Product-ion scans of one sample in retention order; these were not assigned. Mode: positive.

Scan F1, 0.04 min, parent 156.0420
{"mz": [72.9377, 74.0969, 90.9481, 108.9586, 113.9639, 114.9649, 115.9638, 130.0628, 131.9743, 156.0420],
 "intensity": [393, 153, 132, 42, 607, 35, 38, 134, 338, 1000]}

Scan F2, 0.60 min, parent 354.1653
{"mz": [70.0659, 84.0812, 113.0480, 147.0584, 202.7940, 224.0881, 254.1473, 269.0995, 311.9851, 354.1630],
 "intensity": [57, 118, 61, 318, 63, 170, 1000, 77, 63, 582]}

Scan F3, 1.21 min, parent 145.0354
{"mz": [56.9655, 61.0113, 84.9601, 97.0080, 102.9707, 104.0089, 117.0700, 121.9663, 122.0194, 145.0350],
 "intensity": [27, 22, 83, 89, 34, 20, 48, 25, 1000, 37]}

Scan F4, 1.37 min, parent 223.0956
{"mz": [133.0759, 179.0826, 199.0638, 207.0766, 217.0750],
 "intensity": [107, 137, 83, 1000, 103]}

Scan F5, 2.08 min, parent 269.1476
{"mz": [70.0659, 86.0969, 96.0810, 124.0759, 168.0991, 179.1564, 183.1481, 242.1986, 269.1476],
 "intensity": [100, 122, 85, 108, 57, 53, 72, 70, 1000]}

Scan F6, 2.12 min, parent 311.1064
{"mz": [55.0550, 83.0499, 84.0815, 86.0973, 101.0600, 154.0840, 165.0484, 197.0897, 211.0536, 311.1060],
 "intensity": [58, 44, 17, 22, 60, 21, 31, 61, 308, 1000]}

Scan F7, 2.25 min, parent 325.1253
{"mz": [70.0657, 78.8903, 86.0967, 106.0359, 127.0508, 187.8675, 211.1046, 246.0365, 247.0528, 325.1257],
 "intensity": [63, 26, 49, 30, 30, 28, 37, 31, 49, 1000]}

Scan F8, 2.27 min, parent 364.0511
{"mz": [70.0658, 84.0816, 86.0971, 105.9368, 217.1351, 230.0115, 263.1368, 305.1576, 316.0492, 364.0508],
 "intensity": [867, 245, 312, 225, 199, 233, 264, 768, 235, 1000]}

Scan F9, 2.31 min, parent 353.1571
{"mz": [70.0660, 72.0814, 84.0814, 86.0966, 95.9104, 116.0712, 173.2031, 206.0863, 342.1807, 353.1571],
 "intensity": [56, 65, 135, 102, 54, 45, 47, 53, 53, 1000]}

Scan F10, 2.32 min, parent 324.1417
{"mz": [70.0660, 72.0814, 83.0496, 84.0816, 131.0526, 193.1087, 194.1120, 201.9766, 251.7643, 324.1416],
 "intensity": [40, 49, 41, 43, 361, 339, 60, 36, 37, 1000]}

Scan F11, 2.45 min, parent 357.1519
{"mz": [70.0659, 72.0816, 84.0813, 86.0969, 114.0666, 120.0809, 126.0914, 129.1026, 310.2128, 357.1511],
 "intensity": [135, 69, 122, 148, 137, 81, 80, 193, 71, 1000]}

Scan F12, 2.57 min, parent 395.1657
{"mz": [72.0815, 86.0971, 120.0813, 181.0336, 194.1153, 201.1243, 229.1188, 237.1211, 238.1246, 395.1660],
 "intensity": [260, 56, 65, 86, 345, 128, 94, 1000, 70, 73]}

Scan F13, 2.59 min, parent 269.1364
{"mz": [81.0704, 93.0702, 95.0859, 105.0703, 131.0852, 145.1013, 181.1010, 209.1328, 251.1795, 269.1349],
 "intensity": [69, 71, 95, 76, 73, 109, 71, 72, 99, 1000]}

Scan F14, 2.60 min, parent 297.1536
{"mz": [72.0815, 83.0222, 84.0817, 86.0970, 194.1152, 209.1331, 237.1209, 238.1248, 279.2118, 297.1541],
 "intensity": [22, 79, 22, 23, 548, 35, 857, 51, 24, 1000]}

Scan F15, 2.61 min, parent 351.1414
{"mz": [70.0658, 72.0814, 84.0818, 86.0971, 90.0064, 136.0623, 193.8803, 315.1945, 333.1706, 351.1414],
 "intensity": [75, 102, 91, 146, 71, 139, 86, 86, 86, 1000]}

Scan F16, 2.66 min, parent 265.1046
{"mz": [79.0550, 95.0862, 121.0648, 176.9873, 205.0855, 207.1164, 208.1240, 247.0953, 247.1472, 265.1042],
 "intensity": [62, 43, 43, 50, 53, 108, 73, 61, 116, 1000]}

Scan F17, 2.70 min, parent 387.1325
{"mz": [72.0815, 84.0816, 86.0971, 129.1026, 213.0428, 231.0539, 249.0645, 292.2710, 387.1321],
 "intensity": [293, 114, 275, 79, 223, 1000, 469, 48, 265]}

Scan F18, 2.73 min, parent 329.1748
{"mz": [70.0658, 72.0816, 84.0816, 86.0970, 105.0704, 131.0852, 265.1607, 283.1700, 311.0899, 311.2014],
 "intensity": [629, 580, 478, 1000, 444, 467, 952, 859, 672, 595]}

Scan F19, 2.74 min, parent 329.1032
{"mz": [72.0813, 81.0706, 84.0813, 86.0971, 123.0800, 230.1142, 283.1697, 311.0916, 311.1999, 329.1030],
 "intensity": [79, 67, 70, 179, 74, 65, 113, 71, 105, 1000]}

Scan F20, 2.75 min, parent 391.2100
{"mz": [58.0358, 70.0660, 72.0815, 84.0816, 86.0969, 129.1030, 149.0235, 229.1579, 247.1687, 391.2117],
 "intensity": [58, 124, 69, 104, 152, 96, 187, 83, 165, 1000]}

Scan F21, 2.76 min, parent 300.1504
{"mz": [84.0450, 93.0702, 102.0558, 107.0860, 139.0508, 145.1010, 159.1180, 185.0785, 253.1955, 300.1503],
 "intensity": [131, 87, 113, 94, 84, 115, 97, 86, 182, 1000]}

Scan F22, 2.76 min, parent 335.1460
{"mz": [70.0658, 72.0813, 84.0811, 86.0970, 228.7773, 255.9042, 285.1242, 291.1275, 316.1936, 335.1465],
 "intensity": [139, 50, 63, 91, 51, 46, 57, 52, 62, 1000]}

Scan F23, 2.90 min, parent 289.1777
{"mz": [81.0701, 119.0857, 145.1014, 235.1442, 243.1364, 253.1563, 253.1955, 271.1677, 271.2055, 289.1795],
 "intensity": [412, 400, 387, 580, 430, 387, 606, 524, 584, 1000]}

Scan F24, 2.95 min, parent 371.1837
{"mz": [84.0813, 86.0970, 94.8638, 126.0917, 326.2056, 371.1832],
 "intensity": [67, 74, 73, 128, 68, 1000]}

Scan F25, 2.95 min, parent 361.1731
{"mz": [60.0451, 81.0708, 86.0970, 148.0732, 191.1157, 199.1111, 218.0783, 233.1263, 236.0894, 361.1709],
 "intensity": [77, 56, 143, 311, 75, 56, 78, 91, 82, 1000]}

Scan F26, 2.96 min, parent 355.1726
{"mz": [84.0812, 86.0970, 125.9618, 337.1618, 355.1733],
 "intensity": [52, 52, 58, 151, 1000]}

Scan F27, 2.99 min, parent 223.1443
{"mz": [81.0707, 93.0703, 95.0498, 121.0651, 121.1013, 131.0859, 149.0961, 177.0909, 177.1270, 223.1480],
 "intensity": [283, 419, 274, 362, 362, 353, 282, 401, 334, 1000]}

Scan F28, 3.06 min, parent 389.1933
{"mz": [72.0815, 86.0969, 127.8765, 166.9483, 192.1456, 272.9268, 313.8257, 329.7824, 359.6771, 389.1933],
 "intensity": [57, 75, 53, 52, 51, 48, 52, 46, 49, 1000]}

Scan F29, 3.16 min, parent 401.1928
{"mz": [70.0655, 72.0813, 86.0965, 95.0851, 120.0805, 150.9587, 183.0286, 186.1637, 401.1920],
 "intensity": [16, 35, 34, 22, 23, 19, 27, 22, 1000]}

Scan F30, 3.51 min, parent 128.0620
{"mz": [55.0551, 56.9654, 67.0550, 71.0499, 81.0705, 82.0657, 83.0499, 84.0814, 117.9573, 128.0621],
 "intensity": [114, 49, 37, 38, 134, 135, 57, 78, 37, 1000]}

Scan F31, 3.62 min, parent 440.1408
{"mz": [309.1734, 317.1425, 335.1524, 353.1633, 354.1664, 373.1354, 391.1462, 399.1148, 417.1249, 435.1342],
 "intensity": [64, 65, 312, 1000, 63, 198, 166, 64, 246, 101]}

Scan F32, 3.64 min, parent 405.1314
{"mz": [81.0704, 91.9808, 121.1016, 175.1128, 215.1778, 369.2426, 387.1769, 405.1317],
 "intensity": [75, 36, 39, 57, 49, 72, 114, 1000]}

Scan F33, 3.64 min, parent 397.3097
{"mz": [81.0705, 95.0858, 107.0859, 109.1011, 119.0858, 133.1013, 157.1012, 159.1167, 379.2990, 397.3041],
 "intensity": [283, 236, 297, 603, 306, 490, 299, 315, 535, 1000]}

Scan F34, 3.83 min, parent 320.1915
{"mz": [93.0703, 95.0858, 109.1011, 119.0854, 121.1013, 159.1169, 273.1841, 301.2153, 303.1134, 320.1918],
 "intensity": [147, 180, 167, 153, 180, 164, 160, 193, 232, 1000]}

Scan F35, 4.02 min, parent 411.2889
{"mz": [81.0704, 95.0860, 131.0857, 157.1012, 159.1165, 171.1164, 211.1480, 253.1954, 365.2834, 411.2859],
 "intensity": [374, 183, 161, 594, 249, 156, 154, 164, 149, 1000]}

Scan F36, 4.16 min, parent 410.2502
{"mz": [81.0707, 93.0704, 95.0859, 105.0701, 109.1012, 157.1013, 209.1325, 253.1971, 392.2415, 410.2522],
 "intensity": [34, 31, 25, 24, 33, 46, 29, 32, 27, 1000]}

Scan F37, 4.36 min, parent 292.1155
{"mz": [95.0860, 107.0859, 108.0811, 168.1017, 183.0677, 250.0862, 265.0974, 289.0969, 290.1001, 292.1160],
 "intensity": [21, 19, 21, 92, 20, 48, 20, 1000, 328, 276]}

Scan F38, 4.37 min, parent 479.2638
{"mz": [75.0268, 140.0681, 148.0730, 202.0837, 315.1682, 327.1683, 363.0476, 461.2882, 479.2591],
 "intensity": [165, 311, 290, 1000, 158, 250, 67, 78, 495]}

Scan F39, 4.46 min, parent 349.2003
{"mz": [81.0705, 107.0858, 109.1016, 121.1017, 167.1068, 257.1891, 285.1853, 303.1951, 331.1902, 349.1988],
 "intensity": [154, 210, 140, 132, 263, 206, 404, 458, 455, 1000]}

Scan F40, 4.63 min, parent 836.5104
{"mz": [71.9507, 337.1765, 355.1873, 504.3112, 505.3107],
 "intensity": [50, 150, 237, 1000, 145]}

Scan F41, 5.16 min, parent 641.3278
{"mz": [180.1017, 212.0655, 224.0655, 225.0684, 315.1672, 337.1496, 338.1520, 349.1487, 355.1618, 641.3309],
 "intensity": [50, 390, 1000, 60, 173, 673, 65, 107, 66, 39]}

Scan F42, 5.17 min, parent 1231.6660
{"mz": [224.0593, 242.0697, 331.1320, 349.1432, 350.1461, 361.1437, 367.1538, 385.1433, 456.2162, 510.2275],
 "intensity": [96, 51, 107, 1000, 68, 42, 450, 97, 97, 127]}

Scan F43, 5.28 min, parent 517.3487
{"mz": [104.9548, 169.8856, 219.0964, 227.9577, 267.1777, 315.1930, 347.2550, 473.3041, 504.9440, 517.3459],
 "intensity": [63, 71, 66, 58, 60, 143, 68, 66, 67, 1000]}

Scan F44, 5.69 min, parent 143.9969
{"mz": [56.9655, 79.0184, 84.9602, 88.0237, 97.0082, 102.9706, 120.9812, 121.9662, 122.0194, 128.0616],
 "intensity": [174, 1000, 925, 967, 91, 231, 126, 309, 885, 143]}

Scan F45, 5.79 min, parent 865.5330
{"mz": [80.9484, 82.9455, 437.2618, 473.2396, 473.3107, 474.2436, 506.8784, 693.7352, 698.6150, 734.1022],
 "intensity": [1000, 41, 159, 423, 53, 58, 40, 40, 42, 38]}

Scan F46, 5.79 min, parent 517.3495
{"mz": [112.1139, 148.9642, 187.1125, 342.2000, 356.6990, 457.9056, 499.3388, 517.3456],
 "intensity": [49, 48, 143, 61, 51, 53, 102, 1000]}

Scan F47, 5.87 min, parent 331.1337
{"mz": [81.0707, 107.0863, 121.1013, 187.1121, 202.1222, 203.1078, 267.1723, 284.2020, 285.1857, 331.1333],
 "intensity": [55, 68, 83, 69, 110, 66, 75, 77, 136, 1000]}

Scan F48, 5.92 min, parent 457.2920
{"mz": [81.0704, 83.0106, 95.0860, 109.1014, 119.0857, 121.1016, 135.1168, 149.0955, 299.2278, 457.2873],
 "intensity": [149, 67, 106, 101, 56, 68, 117, 109, 54, 1000]}

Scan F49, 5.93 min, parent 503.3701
{"mz": [68.9747, 138.9711, 313.1071, 337.0995, 485.3619, 503.3716],
 "intensity": [23, 23, 26, 27, 101, 1000]}

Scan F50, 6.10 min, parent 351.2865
{"mz": [95.0110, 165.0909, 351.2871],
 "intensity": [74, 86, 1000]}

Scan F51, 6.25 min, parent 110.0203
{"mz": [55.0550, 67.0549, 67.9355, 72.9378, 81.0704, 87.0045, 88.0047, 96.0097, 97.0100, 105.0035],
 "intensity": [37, 279, 45, 57, 115, 1000, 118, 175, 85, 48]}

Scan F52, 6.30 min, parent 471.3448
{"mz": [81.8937, 109.1013, 152.8242, 190.0474, 223.0221, 240.7789, 249.1630, 334.1753, 471.3477],
 "intensity": [59, 132, 77, 63, 64, 66, 74, 73, 1000]}

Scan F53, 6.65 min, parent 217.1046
{"mz": [133.1018, 147.1167, 157.0258, 217.1041],
 "intensity": [74, 90, 181, 1000]}

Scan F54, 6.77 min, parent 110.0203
{"mz": [67.0549, 67.9356, 72.9377, 77.9993, 81.0704, 87.0045, 88.0047, 96.0097, 97.0100, 105.0037],
 "intensity": [266, 50, 44, 47, 86, 1000, 122, 210, 133, 42]}

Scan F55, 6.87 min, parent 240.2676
{"mz": [58.0143, 58.0659, 115.9460, 240.2679],
 "intensity": [52, 445, 70, 1000]}

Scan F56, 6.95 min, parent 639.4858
{"mz": [321.2093, 322.2114, 339.2202, 340.2238, 357.2308, 358.2339, 362.2357, 375.2411, 380.2469, 639.4880],
 "intensity": [327, 22, 1000, 81, 728, 59, 28, 98, 47, 55]}

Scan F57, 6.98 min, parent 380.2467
{"mz": [56.9656, 80.9484, 321.2088, 339.2201, 340.2252, 357.1730, 357.2308, 358.2349, 375.1828, 375.2397],
 "intensity": [43, 129, 374, 1000, 112, 66, 570, 64, 68, 100]}

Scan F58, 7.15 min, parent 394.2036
{"mz": [70.0658, 133.9411, 276.0765, 351.1626, 353.1779, 369.1694, 371.1875, 372.1902, 394.2020],
 "intensity": [288, 46, 47, 148, 259, 70, 1000, 163, 62]}

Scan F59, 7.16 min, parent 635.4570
{"mz": [149.0959, 293.3020, 337.2043, 355.2155, 356.2193, 373.2254, 499.0785, 519.4965, 627.7958, 635.4557],
 "intensity": [85, 65, 361, 1000, 74, 189, 61, 64, 73, 143]}

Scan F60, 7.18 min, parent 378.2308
{"mz": [84.9004, 85.0394, 106.0598, 337.2040, 355.2157, 356.2222, 373.2265],
 "intensity": [55, 51, 68, 281, 1000, 107, 214]}

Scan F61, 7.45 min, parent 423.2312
{"mz": [81.0705, 95.0862, 109.1014, 119.0857, 341.1776, 377.1992, 395.2100, 400.2150, 413.2234, 418.2262],
 "intensity": [55, 67, 69, 44, 47, 107, 1000, 42, 41, 191]}

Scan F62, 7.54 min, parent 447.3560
{"mz": [78.9326, 136.0758, 165.0533, 182.0821, 273.2925, 447.3552],
 "intensity": [44, 113, 50, 71, 46, 1000]}

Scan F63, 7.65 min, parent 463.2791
{"mz": [62.9631, 126.8731, 196.0799, 264.0086, 271.9756, 282.1219, 299.1939, 437.8258, 463.2792],
 "intensity": [50, 65, 62, 63, 66, 64, 289, 66, 1000]}

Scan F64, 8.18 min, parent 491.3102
{"mz": [63.0748, 101.9835, 116.0096, 141.0732, 182.1326, 341.2422, 387.2543, 409.7617, 491.3115],
 "intensity": [60, 66, 71, 146, 80, 238, 73, 76, 1000]}

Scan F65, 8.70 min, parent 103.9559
{"mz": [58.0659, 62.9298, 75.8788],
 "intensity": [345, 1000, 35]}

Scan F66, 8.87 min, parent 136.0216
{"mz": [73.9064, 84.9337, 94.9000, 95.0607, 107.0860, 109.0762, 111.0964, 136.0216],
 "intensity": [32, 35, 41, 68, 63, 82, 38, 1000]}

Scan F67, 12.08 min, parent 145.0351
{"mz": [62.9298, 84.9602, 97.0080, 102.9706, 103.9559, 120.9809, 121.9663, 122.0194, 134.0125, 145.0352],
 "intensity": [97, 337, 82, 87, 53, 48, 596, 1000, 23, 44]}

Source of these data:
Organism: Rattus norvegicus
Instrument: Q Exactive
Study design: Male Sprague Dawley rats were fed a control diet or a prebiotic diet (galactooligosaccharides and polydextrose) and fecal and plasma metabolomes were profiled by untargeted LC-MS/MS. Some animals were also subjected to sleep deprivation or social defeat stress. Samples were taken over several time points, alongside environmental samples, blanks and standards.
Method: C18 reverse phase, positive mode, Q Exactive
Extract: methanol-water methanol-water (1:1)
Strain: Sprague Dawley
Latitude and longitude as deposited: 42.06 N, 87.67 W
Treatment: control diet
Time: time point 2
Material: feces
Study: ONR Primary - Stool and Plasma
Repository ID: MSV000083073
